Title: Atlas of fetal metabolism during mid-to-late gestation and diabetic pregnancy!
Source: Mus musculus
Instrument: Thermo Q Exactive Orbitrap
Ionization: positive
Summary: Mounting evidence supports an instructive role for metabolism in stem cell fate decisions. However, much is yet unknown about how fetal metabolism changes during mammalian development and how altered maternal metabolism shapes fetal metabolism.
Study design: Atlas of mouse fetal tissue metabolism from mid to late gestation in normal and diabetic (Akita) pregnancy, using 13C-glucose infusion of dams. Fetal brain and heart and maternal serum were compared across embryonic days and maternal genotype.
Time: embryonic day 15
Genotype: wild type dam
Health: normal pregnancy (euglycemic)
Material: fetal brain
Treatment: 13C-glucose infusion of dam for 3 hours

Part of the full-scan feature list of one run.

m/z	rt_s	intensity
562.1536	553	3.8e4
171.0050	553	3.7e4
215.1022	553	3.3e4
358.8750	553	3.3e4
308.1469	553	2.9e4
212.1173	553	2.8e4
346.0398	553	2.5e4
193.9879	553	1.9e4
512.9476	553	1.7e4
496.9695	553	1.7e4
273.9537	553	1.5e4
261.0365	557	1.5e5
274.0397	557	3.5e4
264.0468	557	3.0e4
276.0465	557	2.6e4
432.0655	557	2.0e4
267.0565	557	2.0e4
246.0362	557	1.6e4
401.9173	557	1.2e4
280.0695	557	1.2e4
244.1900	557	1.1e4
191.0660	560	1.6e5
114.0915	560	9.7e4
273.0364	560	9.1e4
212.1789	560	9.0e4
176.9613	560	4.8e4
313.0286	560	4.3e4
308.0752	560	4.3e4
303.0468	560	4.3e4
278.9092	560	4.2e4
219.0050	560	4.2e4
291.0468	560	3.4e4
240.9246	560	3.3e4
275.0432	560	3.3e4
237.0154	560	2.8e4
321.0572	560	2.0e4
277.0498	560	1.8e4
338.9009	560	1.8e4
314.0319	560	1.7e4
305.0536	560	1.6e4
220.0082	560	1.6e4
436.8650	560	1.2e4
222.0149	560	1.0e4
118.0517	560	9.5e3
104.0790	563	1.8e5
205.1545	563	1.4e5
231.0107	563	3.8e4
347.1663	563	2.5e4
346.1239	563	1.9e4
554.0769	563	1.9e4
198.9431	563	1.8e4
304.0502	563	1.8e4
618.4485	563	1.3e4
92.0710	563	8.6e3
104.1350	566	2.7e5
291.1292	566	2.6e5
589.0429	566	2.3e4
205.1181	566	1.7e4
665.0366	566	1.7e4
428.0786	566	1.7e4
300.9830	566	9.1e3
584.0875	569	1.7e5
105.1043	569	1.2e5
104.1229	569	9.0e4
587.0974	569	4.2e4
590.1078	569	3.3e4
319.1603	569	2.6e4
104.0816	569	2.3e4
502.9851	569	1.8e4
595.9343	569	1.2e4
684.2536	569	9.5e3
405.0084	573	1.2e5
605.9786	573	3.9e4
105.1218	573	3.3e4
725.9247	573	2.7e4
649.0202	573	2.4e4
426.9904	573	1.9e4
423.1818	573	8.9e3
570.9978	576	2.3e5
422.0350	576	2.1e5
525.0285	576	1.1e5
529.9696	576	1.0e5
529.9848	576	6.8e4
627.9468	576	6.1e4
449.0760	576	5.3e4
327.5958	576	4.8e4
148.0966	576	3.7e4
586.9747	576	3.0e4
546.9979	576	2.8e4
538.0824	576	1.8e4
512.0147	576	1.4e4
289.1137	576	1.3e4
567.9688	576	1.2e4
719.0891	576	1.2e4
643.9260	576	1.2e4
747.9082	576	1.1e4
97.0280	576	1.0e4
242.6414	579	1.9e5
386.0461	579	6.9e4
319.1128	579	6.0e4
